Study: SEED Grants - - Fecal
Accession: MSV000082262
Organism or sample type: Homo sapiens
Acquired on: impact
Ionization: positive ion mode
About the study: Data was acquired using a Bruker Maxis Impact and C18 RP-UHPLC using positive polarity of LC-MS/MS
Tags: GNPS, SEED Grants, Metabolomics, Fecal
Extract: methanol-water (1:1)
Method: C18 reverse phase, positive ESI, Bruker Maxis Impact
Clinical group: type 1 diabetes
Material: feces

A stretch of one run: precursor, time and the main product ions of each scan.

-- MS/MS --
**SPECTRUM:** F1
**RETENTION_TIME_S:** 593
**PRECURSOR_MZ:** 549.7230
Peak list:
[233.0805 13]
[261.1464 8]
[313.2000 5]
[331.2115 7]
[337.1057 100]
[338.1101 24]
[371.2383 5]
[389.2509 13]
[390.2579 4]
[409.2673 6]
[438.2890 5]
[447.2926 14]
[505.3377 12]
[546.4243 6]

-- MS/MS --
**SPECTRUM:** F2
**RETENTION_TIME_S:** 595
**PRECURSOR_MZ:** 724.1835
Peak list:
[117.0915 100]
[175.1336 64]
[380.2469 67]
[389.2542 66]
[409.2693 73]
[438.2897 77]
[447.2951 85]
[467.3112 86]
[496.8347 53]
[505.3372 71]
[525.3550 52]
[563.3795 81]
[621.4223 65]
[679.4648 85]

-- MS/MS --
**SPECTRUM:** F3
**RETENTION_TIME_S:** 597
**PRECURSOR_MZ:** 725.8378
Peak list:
[117.0912 8]
[380.2476 8]
[389.2519 10]
[409.2679 12]
[438.2883 12]
[447.2946 12]
[467.3114 12]
[496.3330 10]
[505.3391 9]
[525.3558 8]
[563.3802 9]
[621.4164 8]
[679.4641 8]
[725.8373 100]

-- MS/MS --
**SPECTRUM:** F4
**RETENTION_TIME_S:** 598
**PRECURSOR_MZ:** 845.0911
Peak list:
[117.0908 6]
[157.1042 3]
[175.1334 6]
[186.1240 5]
[389.2508 6]
[447.2952 8]
[505.3358 8]
[563.3795 9]
[621.4211 7]
[679.4625 6]
[737.5052 6]
[795.5510 4]
[843.5781 4]
[845.0892 100]

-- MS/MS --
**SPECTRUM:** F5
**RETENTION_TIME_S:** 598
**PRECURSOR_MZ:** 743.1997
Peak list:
[117.0910 100]
[175.1326 76]
[389.2537 55]
[409.2701 71]
[438.2906 67]
[447.2957 79]
[467.3108 75]
[496.3310 47]
[505.3376 91]
[525.3546 54]
[563.3812 68]
[621.4232 62]
[679.4612 57]
[737.5058 94]

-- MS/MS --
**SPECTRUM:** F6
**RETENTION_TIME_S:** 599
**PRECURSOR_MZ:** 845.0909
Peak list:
[117.0908 6]
[175.1325 4]
[186.1246 5]
[389.2538 6]
[447.2948 8]
[505.3351 9]
[563.3774 9]
[621.4207 7]
[622.4250 3]
[679.4628 7]
[737.5047 6]
[795.5460 4]
[843.5801 5]
[845.0891 100]

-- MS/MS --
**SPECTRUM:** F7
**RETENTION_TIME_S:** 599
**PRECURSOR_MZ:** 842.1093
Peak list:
[117.0908 98]
[157.1039 41]
[157.1218 50]
[175.1333 100]
[186.1246 57]
[233.1751 60]
[389.2515 80]
[447.2941 98]
[505.3381 92]
[563.3776 87]
[621.4211 91]
[679.4606 75]
[737.5047 73]
[795.5502 56]

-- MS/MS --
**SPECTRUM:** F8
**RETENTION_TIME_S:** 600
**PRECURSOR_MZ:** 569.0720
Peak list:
[90.9762 26]
[117.0906 19]
[158.9643 62]
[175.1328 15]
[226.9531 100]
[313.2007 18]
[331.2093 25]
[389.2520 36]
[409.2690 14]
[438.2887 23]
[447.2926 48]
[467.3131 17]
[505.3354 41]
[563.3826 34]

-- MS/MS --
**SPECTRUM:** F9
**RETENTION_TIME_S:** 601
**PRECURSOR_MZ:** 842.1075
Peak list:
[117.0906 91]
[157.1040 41]
[157.1219 53]
[175.1331 86]
[186.1244 57]
[233.1748 52]
[389.2522 70]
[447.2935 100]
[505.3360 97]
[563.3779 96]
[621.4199 93]
[679.4636 83]
[737.5063 76]
[795.5477 54]

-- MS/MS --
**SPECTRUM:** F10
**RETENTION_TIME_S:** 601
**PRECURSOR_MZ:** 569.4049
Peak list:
[90.9764 22]
[117.0913 33]
[158.9640 61]
[226.9521 100]
[313.2008 27]
[331.2091 17]
[389.2532 82]
[409.2684 23]
[438.2885 25]
[447.2928 74]
[467.3105 18]
[505.3356 59]
[506.3405 17]
[563.3810 51]

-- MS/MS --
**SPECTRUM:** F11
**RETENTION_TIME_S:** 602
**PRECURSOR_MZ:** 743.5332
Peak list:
[117.0906 89]
[175.1333 83]
[380.2465 73]
[389.2527 69]
[409.2670 72]
[438.2912 84]
[447.2948 96]
[467.3105 77]
[496.3331 71]
[505.3357 78]
[563.3801 72]
[621.4188 67]
[679.4619 96]
[737.5051 100]

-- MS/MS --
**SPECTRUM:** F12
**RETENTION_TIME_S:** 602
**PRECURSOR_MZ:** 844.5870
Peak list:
[117.0909 6]
[157.1042 4]
[157.1213 3]
[175.1333 4]
[186.1252 4]
[389.2531 5]
[447.2943 8]
[505.3361 7]
[563.3789 7]
[621.4204 8]
[679.4633 7]
[737.5054 5]
[795.5479 4]
[844.5873 100]

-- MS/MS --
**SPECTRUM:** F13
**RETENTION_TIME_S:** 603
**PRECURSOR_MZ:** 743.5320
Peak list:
[117.0910 92]
[175.1330 68]
[389.2525 70]
[409.2684 73]
[438.2903 92]
[447.2942 93]
[467.3112 84]
[496.3320 92]
[505.3368 100]
[525.3528 68]
[563.3793 72]
[621.4214 83]
[679.4662 66]
[737.5056 88]

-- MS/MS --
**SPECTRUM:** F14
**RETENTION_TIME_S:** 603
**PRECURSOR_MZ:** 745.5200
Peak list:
[117.0906 12]
[380.2499 12]
[409.2714 14]
[438.2889 22]
[447.2921 15]
[467.3117 21]
[467.8142 11]
[496.3327 14]
[505.3366 13]
[525.3522 13]
[621.4216 12]
[679.4612 10]
[737.5049 14]
[745.5185 100]

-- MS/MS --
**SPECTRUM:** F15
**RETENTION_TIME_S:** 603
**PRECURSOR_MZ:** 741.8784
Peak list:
[117.0912 75]
[380.2490 67]
[389.2533 72]
[409.2691 86]
[438.2904 100]
[447.2940 96]
[467.3112 95]
[467.8125 60]
[496.3341 92]
[505.3373 71]
[525.3524 66]
[621.4203 73]
[679.4605 70]
[737.5039 92]

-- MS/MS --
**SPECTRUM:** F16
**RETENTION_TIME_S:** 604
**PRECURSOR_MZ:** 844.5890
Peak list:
[117.0907 5]
[157.1039 3]
[175.1330 4]
[186.1246 4]
[233.1748 3]
[389.2522 6]
[447.2943 8]
[505.3367 7]
[563.3784 7]
[621.4213 8]
[679.4629 7]
[737.5063 6]
[795.5480 4]
[844.5876 100]

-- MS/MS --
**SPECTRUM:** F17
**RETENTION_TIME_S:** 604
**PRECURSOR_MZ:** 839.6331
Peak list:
[117.0911 88]
[157.1046 44]
[157.1211 45]
[175.1332 81]
[186.1246 61]
[233.1748 49]
[389.2520 73]
[447.2947 91]
[505.3357 89]
[563.3790 100]
[621.4201 89]
[679.4641 91]
[737.5059 72]
[795.5486 53]

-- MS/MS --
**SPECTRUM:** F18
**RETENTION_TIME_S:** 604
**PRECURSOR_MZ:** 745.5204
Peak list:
[117.0903 13]
[380.2477 12]
[389.2517 13]
[409.2692 15]
[438.2897 21]
[447.2940 17]
[467.3125 19]
[496.3329 17]
[505.3372 12]
[525.3536 15]
[554.3740 12]
[563.3805 13]
[737.5071 14]
[745.5185 100]

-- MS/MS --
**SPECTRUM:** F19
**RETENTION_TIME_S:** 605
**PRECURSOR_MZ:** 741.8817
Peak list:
[117.0910 81]
[175.1332 70]
[380.2490 75]
[389.2538 69]
[409.2701 84]
[438.2893 98]
[447.2946 88]
[467.3124 100]
[496.3320 94]
[505.3364 76]
[554.3770 73]
[621.4205 72]
[679.4597 72]
[737.5073 90]

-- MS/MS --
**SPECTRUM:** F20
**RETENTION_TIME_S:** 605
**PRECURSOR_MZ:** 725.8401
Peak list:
[117.0915 9]
[175.1334 8]
[380.2460 8]
[389.2504 8]
[409.2700 12]
[438.2918 7]
[447.2961 14]
[467.3130 13]
[467.8112 7]
[496.3357 10]
[563.3796 7]
[621.4234 10]
[679.4621 10]
[725.8395 100]

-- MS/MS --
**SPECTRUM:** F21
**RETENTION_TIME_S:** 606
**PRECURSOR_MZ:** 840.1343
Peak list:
[117.0909 100]
[157.1036 46]
[157.1220 37]
[175.1331 82]
[186.1246 54]
[233.1754 47]
[389.2522 70]
[447.2945 94]
[505.3363 80]
[563.3787 100]
[621.4202 96]
[679.4622 86]
[737.5052 71]
[795.5458 56]

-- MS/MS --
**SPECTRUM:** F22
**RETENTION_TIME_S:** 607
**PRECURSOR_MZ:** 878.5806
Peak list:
[117.0918 4]
[175.1343 5]
[216.9223 2]
[233.1767 3]
[389.2530 2]
[844.0780 2]
[844.5862 100]
[845.0887 88]
[845.5919 52]
[846.0922 21]
[846.5942 9]
[874.6213 9]
[875.1233 7]
[875.6193 3]

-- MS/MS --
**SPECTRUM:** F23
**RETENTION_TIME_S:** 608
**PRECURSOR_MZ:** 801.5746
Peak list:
[117.0915 82]
[175.1327 91]
[226.9501 55]
[409.2697 98]
[438.2910 93]
[447.2936 76]
[467.3121 76]
[496.3327 83]
[525.3572 100]
[563.3809 57]
[621.4182 58]
[679.4672 68]
[737.5090 75]
[795.5505 75]

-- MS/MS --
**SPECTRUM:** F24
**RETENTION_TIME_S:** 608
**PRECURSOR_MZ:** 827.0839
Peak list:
[87.0451 25]
[117.0902 33]
[157.1221 27]
[175.1342 26]
[226.9517 47]
[505.3374 22]
[563.3797 24]
[679.4645 23]
[737.5103 26]
[802.8926 61]
[803.2266 100]
[803.5626 58]
[803.8929 35]
[823.5667 32]

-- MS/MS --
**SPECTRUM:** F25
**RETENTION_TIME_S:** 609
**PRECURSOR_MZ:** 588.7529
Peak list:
[117.0896 42]
[216.9264 34]
[226.9525 32]
[283.2630 56]
[337.1061 41]
[351.2258 42]
[371.2533 31]
[380.2455 31]
[389.2493 59]
[438.2951 32]
[447.2994 100]
[505.3322 68]
[563.3776 63]
[585.3920 39]

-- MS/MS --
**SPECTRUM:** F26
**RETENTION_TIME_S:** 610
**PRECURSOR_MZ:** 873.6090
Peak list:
[117.0919 6]
[175.1325 7]
[186.1249 7]
[389.2517 8]
[447.2939 9]
[505.3378 7]
[563.3795 6]
[621.4214 8]
[679.4633 10]
[737.5052 6]
[795.5499 6]
[844.5858 7]
[845.0891 5]
[873.6088 100]

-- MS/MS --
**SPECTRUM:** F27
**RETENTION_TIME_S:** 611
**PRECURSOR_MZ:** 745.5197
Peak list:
[380.2478 13]
[389.2535 12]
[409.2696 17]
[438.2897 19]
[447.2945 16]
[467.3113 21]
[467.8138 12]
[496.3318 16]
[525.3533 15]
[563.3788 11]
[621.4211 12]
[679.4642 15]
[737.5073 16]
[745.5193 100]

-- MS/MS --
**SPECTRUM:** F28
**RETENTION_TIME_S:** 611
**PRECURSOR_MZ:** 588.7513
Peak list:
[117.0913 30]
[233.1758 26]
[313.1995 35]
[331.2112 35]
[351.2273 36]
[380.2494 46]
[389.2509 75]
[409.2700 23]
[438.2875 27]
[447.2946 100]
[448.2993 26]
[467.3098 31]
[505.3351 84]
[563.3777 80]

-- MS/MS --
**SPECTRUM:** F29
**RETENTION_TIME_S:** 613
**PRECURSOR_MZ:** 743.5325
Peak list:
[117.0911 79]
[175.1333 66]
[389.2537 72]
[409.2693 72]
[438.2906 95]
[447.2954 95]
[467.3116 74]
[496.3321 80]
[505.3367 91]
[525.3538 61]
[563.3785 74]
[621.4207 68]
[679.4625 82]
[737.5067 100]

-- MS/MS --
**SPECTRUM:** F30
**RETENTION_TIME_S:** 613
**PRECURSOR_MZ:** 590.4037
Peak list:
[117.0913 4]
[175.1333 2]
[313.1995 3]
[331.2105 3]
[380.2487 4]
[389.2551 7]
[409.2724 4]
[438.2895 3]
[447.2954 9]
[467.3099 2]
[496.3334 3]
[505.3369 8]
[563.3787 6]
[590.4046 100]

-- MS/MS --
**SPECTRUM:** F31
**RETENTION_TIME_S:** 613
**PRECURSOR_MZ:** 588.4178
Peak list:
[117.0909 33]
[175.1332 31]
[313.2013 34]
[331.2093 26]
[351.2271 21]
[380.2483 22]
[389.2527 77]
[409.2675 36]
[438.2910 44]
[447.2952 100]
[467.3101 27]
[496.3311 23]
[505.3356 72]
[563.3796 70]

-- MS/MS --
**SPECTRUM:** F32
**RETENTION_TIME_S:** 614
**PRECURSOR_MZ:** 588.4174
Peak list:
[117.0917 44]
[175.1332 33]
[313.2004 33]
[331.2103 35]
[371.2417 27]
[380.2482 31]
[389.2530 77]
[409.2691 41]
[438.2910 31]
[447.2949 100]
[467.3128 33]
[505.3362 81]
[563.3778 79]
[564.3833 24]

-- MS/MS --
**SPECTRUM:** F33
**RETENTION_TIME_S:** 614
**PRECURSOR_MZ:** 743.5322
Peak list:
[117.0907 78]
[175.1329 58]
[389.2532 77]
[409.2688 77]
[438.2881 100]
[447.2943 94]
[467.3116 92]
[496.3340 82]
[505.3361 93]
[525.3542 76]
[563.3785 79]
[621.4188 79]
[679.4625 82]
[737.5068 96]

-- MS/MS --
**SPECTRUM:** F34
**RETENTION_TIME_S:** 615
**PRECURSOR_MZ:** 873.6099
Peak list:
[117.0908 5]
[157.1216 3]
[175.1328 5]
[186.1245 5]
[233.1752 3]
[389.2522 5]
[447.2946 7]
[505.3353 7]
[563.3783 7]
[621.4209 8]
[679.4633 8]
[737.5036 6]
[795.5472 4]
[873.6086 100]

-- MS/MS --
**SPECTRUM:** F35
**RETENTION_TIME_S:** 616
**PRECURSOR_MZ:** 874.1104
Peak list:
[117.0909 6]
[157.1220 3]
[175.1326 4]
[186.1248 4]
[389.2525 5]
[447.2950 7]
[505.3368 7]
[563.3791 8]
[621.4210 8]
[679.4633 8]
[737.5052 6]
[795.5468 5]
[872.6010 5]
[874.1103 100]

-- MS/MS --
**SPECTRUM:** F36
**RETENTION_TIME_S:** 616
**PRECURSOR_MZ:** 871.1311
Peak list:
[117.0909 84]
[157.1047 42]
[157.1215 41]
[175.1329 75]
[186.1246 61]
[233.1746 52]
[389.2523 71]
[447.2943 93]
[505.3367 96]
[563.3779 90]
[621.4191 100]
[679.4621 92]
[737.5062 83]
[795.5466 68]

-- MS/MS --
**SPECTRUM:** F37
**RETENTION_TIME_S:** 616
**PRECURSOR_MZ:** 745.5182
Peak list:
[380.2484 11]
[389.2524 13]
[409.2687 17]
[438.2896 19]
[447.2942 15]
[467.3134 20]
[467.8119 11]
[496.3329 18]
[505.3383 11]
[525.3541 14]
[563.3799 11]
[679.4628 12]
[737.5067 16]
[745.5191 100]

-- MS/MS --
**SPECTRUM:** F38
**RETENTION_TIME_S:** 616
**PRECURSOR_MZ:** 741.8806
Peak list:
[117.0908 70]
[175.1334 60]
[380.2479 63]
[389.2526 68]
[409.2687 72]
[438.2904 99]
[447.2936 81]
[467.3111 100]
[496.3329 92]
[505.3364 66]
[525.3530 76]
[621.4188 69]
[679.4638 75]
[737.5048 94]

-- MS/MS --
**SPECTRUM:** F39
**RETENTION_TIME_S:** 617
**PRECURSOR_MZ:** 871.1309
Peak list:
[117.0911 94]
[157.1047 41]
[157.1221 43]
[175.1333 82]
[186.1249 46]
[233.1751 52]
[389.2525 67]
[447.2941 99]
[505.3365 97]
[563.3790 92]
[621.4216 100]
[679.4642 89]
[737.5050 83]
[795.5492 61]

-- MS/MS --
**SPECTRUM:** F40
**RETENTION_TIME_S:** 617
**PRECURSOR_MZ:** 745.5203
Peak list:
[380.2470 12]
[389.2520 11]
[409.2692 16]
[438.2895 18]
[447.2954 12]
[467.3122 18]
[467.8134 11]
[496.3325 16]
[505.3361 11]
[525.3544 15]
[621.4214 10]
[679.4642 11]
[737.5058 15]
[745.5189 100]

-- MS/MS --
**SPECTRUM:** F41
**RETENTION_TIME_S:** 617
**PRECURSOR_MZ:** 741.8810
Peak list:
[117.0908 77]
[380.2477 67]
[389.2519 65]
[409.2685 96]
[438.2892 97]
[447.2938 87]
[467.3120 100]
[496.3333 93]
[505.3365 70]
[525.3561 81]
[563.3781 64]
[621.4231 69]
[679.4645 77]
[737.5057 88]

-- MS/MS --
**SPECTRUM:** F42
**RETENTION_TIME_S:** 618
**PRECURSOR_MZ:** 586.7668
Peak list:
[117.0909 30]
[175.1324 23]
[313.1991 28]
[331.2099 30]
[371.2436 24]
[380.2498 29]
[389.2522 84]
[409.2681 46]
[438.2911 38]
[447.2966 100]
[467.3121 30]
[496.3318 25]
[505.3373 79]
[563.3808 71]

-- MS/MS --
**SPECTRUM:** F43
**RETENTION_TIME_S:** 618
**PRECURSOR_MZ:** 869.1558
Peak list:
[117.0910 100]
[157.1043 51]
[157.1224 52]
[175.1335 79]
[186.1246 61]
[233.1760 51]
[389.2525 80]
[447.2946 97]
[505.3357 98]
[563.3788 98]
[621.4218 91]
[679.4637 86]
[737.5043 73]
[795.5482 59]

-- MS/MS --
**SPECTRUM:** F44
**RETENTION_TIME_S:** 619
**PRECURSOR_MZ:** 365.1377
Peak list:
[90.9763 27]
[105.0311 2]
[158.9644 19]
[161.0178 4]
[163.0333 2]
[163.0775 1]
[226.9488 2]
[243.1004 4]
[363.1872 3]
[363.2127 3]
[365.1373 100]

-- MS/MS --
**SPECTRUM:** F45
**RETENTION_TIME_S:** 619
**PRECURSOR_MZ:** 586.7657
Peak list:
[117.0909 39]
[175.1342 25]
[313.2007 30]
[331.2100 34]
[371.2419 25]
[380.2497 37]
[389.2529 83]
[409.2695 45]
[438.2901 46]
[447.2945 100]
[467.3102 25]
[505.3363 78]
[506.3392 25]
[563.3797 69]

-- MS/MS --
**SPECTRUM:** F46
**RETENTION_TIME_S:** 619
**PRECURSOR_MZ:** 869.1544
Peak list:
[117.0911 79]
[157.1043 42]
[157.1221 45]
[175.1331 68]
[186.1240 48]
[233.1758 50]
[389.2524 57]
[447.2949 86]
[505.3369 79]
[563.3773 84]
[621.4213 100]
[679.4628 89]
[737.5059 73]
[795.5494 55]

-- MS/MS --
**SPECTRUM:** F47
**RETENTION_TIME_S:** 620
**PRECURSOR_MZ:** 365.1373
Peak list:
[90.9765 23]
[105.0320 4]
[158.9646 11]
[161.0187 2]
[226.9502 4]
[243.0995 5]
[244.0999 2]
[249.1498 1]
[363.2090 3]
[365.1374 100]

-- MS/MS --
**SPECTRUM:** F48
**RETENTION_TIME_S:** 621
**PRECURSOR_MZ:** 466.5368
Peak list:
[129.9877 4]
[135.0034 11]
[158.9658 3]
[226.9532 5]
[242.2854 5]
[261.1086 4]
[337.1086 4]
[464.4271 5]
[464.5252 5]
[466.5365 100]

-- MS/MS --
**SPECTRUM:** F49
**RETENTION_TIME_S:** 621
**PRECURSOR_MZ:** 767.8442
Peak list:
[158.9647 4]
[226.9512 12]
[362.9286 3]
[744.8487 92]
[745.1837 100]
[745.5179 65]
[745.8518 32]
[746.1887 11]
[746.5279 5]
[746.8700 3]
[764.1931 13]
[764.5279 16]
[764.8687 9]
[765.4954 4]

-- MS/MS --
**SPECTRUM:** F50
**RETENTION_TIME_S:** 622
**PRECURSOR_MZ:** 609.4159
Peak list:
[117.0922 6]
[226.9516 5]
[233.1756 4]
[380.2463 5]
[389.2510 7]
[409.2711 5]
[438.2922 9]
[447.2946 13]
[505.3366 9]
[563.3830 6]
[590.0720 9]
[590.4020 7]
[607.5296 8]
[609.4158 100]

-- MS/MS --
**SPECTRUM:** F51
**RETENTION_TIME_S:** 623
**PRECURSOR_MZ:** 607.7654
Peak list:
[117.0899 37]
[129.9879 29]
[158.9660 42]
[226.9512 51]
[337.1059 55]
[380.2480 52]
[389.2513 75]
[409.2694 57]
[438.2870 34]
[438.7933 32]
[447.2953 100]
[467.3165 28]
[505.3378 79]
[563.3790 80]

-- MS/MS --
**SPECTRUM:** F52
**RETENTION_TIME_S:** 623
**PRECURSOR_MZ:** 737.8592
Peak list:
[117.0911 100]
[175.1339 76]
[233.1751 58]
[389.2517 57]
[409.2705 66]
[438.2917 64]
[447.2950 94]
[467.3091 54]
[496.3314 69]
[505.3372 85]
[525.3557 48]
[563.3798 83]
[621.4200 69]
[679.4631 85]

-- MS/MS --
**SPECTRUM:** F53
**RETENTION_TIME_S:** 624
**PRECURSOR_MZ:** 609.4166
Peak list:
[117.0909 5]
[313.1987 3]
[331.2108 4]
[380.2480 4]
[389.2531 9]
[409.2701 6]
[438.2919 4]
[447.2964 10]
[467.3103 6]
[496.3332 4]
[505.3348 9]
[563.3738 6]
[607.5291 4]
[609.4169 100]

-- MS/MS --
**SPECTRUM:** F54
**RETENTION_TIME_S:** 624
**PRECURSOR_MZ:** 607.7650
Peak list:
[117.0906 52]
[175.1335 39]
[313.1989 35]
[331.2071 35]
[380.2478 29]
[389.2534 62]
[409.2664 52]
[438.2908 35]
[438.7897 28]
[447.2932 100]
[467.3091 37]
[505.3363 80]
[506.3394 27]
[563.3781 85]

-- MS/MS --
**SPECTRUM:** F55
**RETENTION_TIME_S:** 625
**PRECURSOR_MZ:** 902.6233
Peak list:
[117.0904 6]
[157.1049 6]
[157.1211 5]
[175.1334 5]
[186.1249 5]
[389.2541 6]
[447.2960 9]
[505.3344 9]
[563.3770 8]
[621.4208 10]
[679.4649 9]
[737.5054 8]
[795.5461 6]
[902.6309 100]

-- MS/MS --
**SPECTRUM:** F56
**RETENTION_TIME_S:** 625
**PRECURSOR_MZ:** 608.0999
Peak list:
[117.0905 44]
[175.1323 29]
[313.1978 32]
[371.2430 29]
[380.2478 31]
[389.2540 75]
[409.2677 42]
[438.2899 42]
[447.2942 100]
[467.3127 43]
[467.8141 25]
[505.3378 83]
[506.3405 26]
[563.3807 76]

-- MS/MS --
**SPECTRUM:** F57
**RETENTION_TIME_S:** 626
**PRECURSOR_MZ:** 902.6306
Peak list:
[117.0911 7]
[175.1333 6]
[186.1245 5]
[233.1747 4]
[389.2523 7]
[447.2952 9]
[505.3370 7]
[563.3795 8]
[621.4222 9]
[679.4628 9]
[737.5062 9]
[795.5469 5]
[853.5867 4]
[902.6293 100]

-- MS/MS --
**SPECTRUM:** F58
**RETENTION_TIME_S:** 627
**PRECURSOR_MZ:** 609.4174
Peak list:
[117.0908 4]
[175.1328 3]
[313.1999 3]
[371.2421 3]
[380.2469 4]
[389.2536 8]
[409.2697 5]
[438.2896 4]
[447.2947 9]
[467.3107 3]
[496.3325 3]
[505.3368 8]
[563.3791 7]
[609.4174 100]

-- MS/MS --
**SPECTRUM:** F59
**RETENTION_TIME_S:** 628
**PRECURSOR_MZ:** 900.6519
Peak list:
[117.0910 91]
[157.1225 67]
[175.1338 90]
[186.1248 46]
[233.1758 53]
[389.2526 65]
[447.2950 86]
[505.3371 79]
[563.3805 89]
[621.4193 100]
[679.4644 91]
[737.5062 87]
[795.5462 63]
[853.5898 42]

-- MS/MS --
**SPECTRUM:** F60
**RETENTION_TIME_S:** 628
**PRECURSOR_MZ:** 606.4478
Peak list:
[117.0916 52]
[175.1327 33]
[313.1985 32]
[331.2099 32]
[380.2477 44]
[389.2518 82]
[409.2703 54]
[438.2895 56]
[447.2947 100]
[467.3134 50]
[496.3319 34]
[505.3369 94]
[525.3544 27]
[563.3812 69]

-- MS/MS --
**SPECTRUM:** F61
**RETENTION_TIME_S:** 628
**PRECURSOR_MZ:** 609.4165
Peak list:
[117.0909 4]
[313.1991 3]
[331.2101 3]
[371.2440 3]
[380.2477 3]
[389.2533 7]
[409.2701 5]
[438.2908 4]
[447.2949 9]
[467.3116 3]
[496.3333 3]
[505.3366 8]
[563.3788 7]
[609.4166 100]

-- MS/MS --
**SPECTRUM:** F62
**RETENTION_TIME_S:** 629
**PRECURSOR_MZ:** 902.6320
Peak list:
[117.0908 6]
[157.1222 4]
[175.1335 6]
[186.1247 5]
[389.2528 6]
[447.2953 8]
[505.3353 9]
[563.3780 8]
[621.4234 8]
[679.4641 8]
[737.5065 8]
[795.5501 5]
[853.5946 4]
[902.6310 100]

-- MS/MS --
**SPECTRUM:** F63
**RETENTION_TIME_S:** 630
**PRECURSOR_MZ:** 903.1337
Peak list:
[117.0912 5]
[157.1040 4]
[175.1331 4]
[186.1247 4]
[389.2523 6]
[447.2950 6]
[505.3366 7]
[563.3790 7]
[621.4225 8]
[679.4641 7]
[737.5052 7]
[795.5488 5]
[853.5911 4]
[903.1326 100]

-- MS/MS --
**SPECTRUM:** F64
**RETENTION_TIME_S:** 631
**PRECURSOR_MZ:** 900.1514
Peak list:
[117.0913 100]
[157.1217 47]
[175.1331 88]
[186.1245 54]
[233.1756 61]
[389.2528 58]
[447.2935 84]
[505.3372 93]
[563.3795 82]
[621.4211 93]
[679.4651 86]
[737.5064 90]
[795.5481 67]
[853.5909 47]

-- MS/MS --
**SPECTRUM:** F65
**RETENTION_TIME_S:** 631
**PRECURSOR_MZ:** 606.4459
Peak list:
[117.0904 38]
[313.2002 32]
[331.2118 31]
[351.2279 28]
[380.2477 39]
[389.2515 78]
[409.2685 53]
[438.2903 53]
[447.2947 100]
[448.2971 26]
[467.3110 44]
[496.3302 29]
[505.3370 82]
[563.3788 78]

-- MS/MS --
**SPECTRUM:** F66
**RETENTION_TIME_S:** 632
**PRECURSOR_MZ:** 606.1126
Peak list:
[117.0906 34]
[175.1330 26]
[331.2097 29]
[380.2487 44]
[389.2523 74]
[409.2693 52]
[438.2897 35]
[447.2944 100]
[448.2987 25]
[467.3106 30]
[496.3305 29]
[505.3370 80]
[506.3384 24]
[563.3792 75]

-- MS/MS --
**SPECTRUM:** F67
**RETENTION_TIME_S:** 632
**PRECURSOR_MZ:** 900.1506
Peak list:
[117.0904 87]
[157.1205 52]
[175.1335 80]
[186.1249 50]
[233.1748 59]
[389.2525 65]
[447.2939 82]
[505.3361 83]
[563.3792 83]
[621.4197 98]
[679.4625 100]
[737.5052 80]
[795.5477 68]
[853.5886 41]

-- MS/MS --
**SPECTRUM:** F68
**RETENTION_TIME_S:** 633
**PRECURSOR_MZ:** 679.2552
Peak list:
[337.1056 45]
[338.1094 10]
[365.1371 100]
[366.1400 25]
[367.1430 3]

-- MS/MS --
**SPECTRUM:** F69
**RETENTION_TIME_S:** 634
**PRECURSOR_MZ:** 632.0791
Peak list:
[158.9624 18]
[226.9524 35]
[317.1718 26]
[321.3289 10]
[609.4175 82]
[609.7505 100]
[610.0872 59]
[610.4220 18]
[628.6144 30]
[628.7645 58]
[629.0969 81]
[629.4342 48]
[629.6226 27]
[629.7657 26]

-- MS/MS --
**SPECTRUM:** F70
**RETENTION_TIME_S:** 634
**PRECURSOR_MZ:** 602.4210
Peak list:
[117.0912 44]
[175.1323 34]
[313.1989 22]
[365.1376 36]
[371.2448 28]
[389.2532 57]
[409.2662 29]
[438.2913 30]
[447.2926 100]
[467.3081 28]
[496.3337 28]
[505.3366 76]
[563.3799 54]
[599.7320 23]

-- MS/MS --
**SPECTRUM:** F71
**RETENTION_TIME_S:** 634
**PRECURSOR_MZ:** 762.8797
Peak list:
[117.0906 34]
[175.1329 24]
[226.9521 42]
[380.2469 29]
[389.2512 24]
[438.2844 27]
[445.2347 22]
[447.2935 22]
[505.3354 21]
[679.4631 32]
[737.5037 25]
[744.8492 79]
[745.1846 100]
[745.5190 59]

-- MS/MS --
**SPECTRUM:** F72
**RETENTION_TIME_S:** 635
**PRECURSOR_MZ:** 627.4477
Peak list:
[158.9649 49]
[216.9227 56]
[226.9513 85]
[317.1738 78]
[321.3279 36]
[337.1064 25]
[389.2535 31]
[438.2878 27]
[447.2958 34]
[505.3384 30]
[609.4164 100]
[609.7498 94]
[621.4192 33]
[625.5043 36]

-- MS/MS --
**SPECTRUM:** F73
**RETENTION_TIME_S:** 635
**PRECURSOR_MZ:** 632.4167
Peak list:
[158.9639 17]
[226.9523 26]
[317.1738 27]
[609.4167 58]
[609.7521 56]
[610.0848 34]
[610.4143 16]
[628.6171 7]
[628.7662 35]
[629.1009 100]
[629.4346 80]
[629.6221 21]
[629.7705 34]
[630.1053 14]

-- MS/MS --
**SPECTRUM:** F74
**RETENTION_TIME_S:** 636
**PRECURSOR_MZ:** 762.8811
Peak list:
[117.0912 42]
[175.1316 34]
[226.9523 60]
[409.2681 34]
[438.2934 45]
[447.2952 49]
[467.3071 47]
[525.3584 31]
[621.4184 32]
[679.4608 40]
[737.5060 34]
[744.8495 93]
[745.1848 100]
[745.5191 53]

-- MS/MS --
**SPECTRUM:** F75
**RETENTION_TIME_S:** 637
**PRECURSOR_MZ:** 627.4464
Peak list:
[117.0909 42]
[158.9632 40]
[175.1324 45]
[226.9520 67]
[331.2117 41]
[380.2475 53]
[389.2532 94]
[409.2690 79]
[438.2906 57]
[447.2950 100]
[467.3137 49]
[505.3345 85]
[563.3810 69]
[621.4213 87]

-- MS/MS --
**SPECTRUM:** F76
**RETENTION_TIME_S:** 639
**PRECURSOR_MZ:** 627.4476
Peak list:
[117.0904 34]
[175.1329 28]
[226.9518 26]
[331.2109 29]
[380.2472 32]
[389.2530 65]
[409.2679 44]
[438.2911 47]
[447.2951 100]
[467.3113 51]
[505.3380 68]
[563.3777 70]
[621.4218 63]
[622.4259 28]

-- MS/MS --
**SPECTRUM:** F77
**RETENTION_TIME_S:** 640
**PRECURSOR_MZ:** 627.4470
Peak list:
[117.0910 52]
[175.1327 31]
[380.2476 40]
[389.2531 73]
[409.2684 50]
[438.2902 51]
[447.2950 100]
[467.3108 38]
[467.8131 27]
[496.3325 33]
[505.3367 93]
[563.3795 68]
[564.3832 29]
[621.4193 78]

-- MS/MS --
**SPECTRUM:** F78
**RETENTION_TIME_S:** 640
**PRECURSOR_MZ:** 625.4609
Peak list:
[117.0910 32]
[175.1337 31]
[380.2462 33]
[389.2524 59]
[409.2696 43]
[438.2912 44]
[447.2945 72]
[467.3115 39]
[496.3315 31]
[505.3379 70]
[563.3796 56]
[621.4218 65]
[622.0321 100]
[622.4261 30]

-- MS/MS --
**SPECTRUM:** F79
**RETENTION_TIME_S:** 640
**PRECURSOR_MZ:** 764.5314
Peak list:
[117.0909 9]
[409.2709 10]
[438.2897 13]
[447.2944 9]
[467.3103 13]
[496.3358 13]
[505.3347 8]
[525.3528 11]
[621.4206 9]
[679.4663 8]
[737.5075 10]
[744.8518 8]
[745.1867 11]
[764.5328 100]

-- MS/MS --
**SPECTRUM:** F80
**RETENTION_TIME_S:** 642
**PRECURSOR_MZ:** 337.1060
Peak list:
[135.0027 2]
[335.1858 13]
[337.1061 100]

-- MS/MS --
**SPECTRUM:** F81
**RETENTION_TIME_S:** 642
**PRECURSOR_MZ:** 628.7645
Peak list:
[117.0911 3]
[175.1331 3]
[313.1997 3]
[380.2481 4]
[389.2529 7]
[409.2692 5]
[438.2906 5]
[447.2952 9]
[467.3117 4]
[496.3311 4]
[505.3358 7]
[563.3802 7]
[621.4222 8]
[628.7646 100]

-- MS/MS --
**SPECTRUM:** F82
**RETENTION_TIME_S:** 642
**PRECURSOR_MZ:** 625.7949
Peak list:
[117.0908 36]
[175.1331 38]
[313.2008 33]
[380.2462 46]
[389.2534 83]
[409.2688 46]
[438.2914 51]
[447.2943 100]
[467.3120 49]
[496.3336 38]
[505.3362 83]
[563.3781 72]
[621.4218 88]
[622.4259 29]

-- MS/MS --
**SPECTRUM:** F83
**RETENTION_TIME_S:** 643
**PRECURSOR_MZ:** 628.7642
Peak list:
[117.0910 4]
[175.1333 3]
[380.2474 4]
[389.2520 7]
[409.2685 5]
[438.2904 4]
[447.2945 10]
[467.3112 4]
[496.3332 4]
[505.3365 7]
[563.3793 7]
[621.4209 8]
[622.4234 3]
[628.7640 100]

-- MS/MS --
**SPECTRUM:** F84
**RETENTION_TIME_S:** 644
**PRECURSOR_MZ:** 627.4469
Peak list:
[117.0910 40]
[175.1333 28]
[313.1989 26]
[380.2485 31]
[389.2520 69]
[409.2693 44]
[438.2892 50]
[447.2944 100]
[467.3110 42]
[496.3332 29]
[505.3365 84]
[563.3774 77]
[621.4216 85]
[622.4246 27]

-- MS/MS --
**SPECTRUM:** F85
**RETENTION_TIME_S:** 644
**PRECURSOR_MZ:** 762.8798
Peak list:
[117.0907 79]
[175.1335 61]
[389.2512 70]
[409.2704 68]
[438.2903 100]
[447.2953 72]
[467.3116 95]
[496.3348 83]
[505.3371 80]
[525.3538 67]
[554.3723 57]
[563.3805 70]
[679.4616 69]
[737.5039 76]

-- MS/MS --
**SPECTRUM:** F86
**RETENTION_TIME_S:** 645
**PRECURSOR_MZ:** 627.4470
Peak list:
[117.0907 48]
[175.1332 29]
[331.2099 28]
[380.2484 34]
[389.2525 76]
[409.2693 49]
[438.2905 45]
[447.2949 100]
[467.3116 46]
[467.8127 27]
[496.3331 31]
[505.3356 81]
[563.3791 75]
[621.4205 82]

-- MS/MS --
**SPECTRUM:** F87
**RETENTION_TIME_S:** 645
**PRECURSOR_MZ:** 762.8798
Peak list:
[117.0907 79]
[175.1331 74]
[389.2530 65]
[409.2693 62]
[438.2905 92]
[447.2938 94]
[467.3107 90]
[496.3309 100]
[505.3366 68]
[525.3516 78]
[554.3745 65]
[563.3781 59]
[621.4207 77]
[679.4623 73]

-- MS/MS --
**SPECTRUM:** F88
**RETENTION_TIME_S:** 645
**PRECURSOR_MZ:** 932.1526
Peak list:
[117.0912 6]
[157.1041 4]
[175.1331 5]
[186.1238 4]
[389.2527 5]
[447.2947 7]
[505.3400 7]
[563.3788 8]
[621.4222 9]
[679.4632 8]
[737.5066 7]
[795.5500 7]
[853.5900 5]
[932.1526 100]

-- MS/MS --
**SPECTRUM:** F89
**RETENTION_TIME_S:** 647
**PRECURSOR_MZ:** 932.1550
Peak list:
[117.0904 7]
[157.1206 4]
[175.1331 5]
[186.1242 4]
[389.2521 7]
[447.2945 7]
[505.3361 7]
[563.3805 8]
[621.4218 9]
[679.4636 10]
[737.5056 8]
[795.5484 5]
[853.5865 4]
[932.1534 100]

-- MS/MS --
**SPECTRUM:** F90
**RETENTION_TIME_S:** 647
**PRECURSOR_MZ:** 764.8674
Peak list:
[380.2475 11]
[389.2520 10]
[409.2672 14]
[438.2892 15]
[447.2943 13]
[467.3103 21]
[496.3325 16]
[505.3381 11]
[525.3544 11]
[554.3752 10]
[563.3802 11]
[679.4640 10]
[737.5040 12]
[764.8652 100]

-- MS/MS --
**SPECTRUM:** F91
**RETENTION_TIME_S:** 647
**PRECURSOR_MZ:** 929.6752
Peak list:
[117.0908 89]
[157.1058 51]
[175.1326 100]
[186.1249 56]
[233.1737 72]
[389.2538 72]
[447.2950 88]
[505.3357 94]
[563.3776 92]
[621.4207 93]
[679.4638 92]
[737.5065 74]
[795.5443 80]
[853.5918 60]
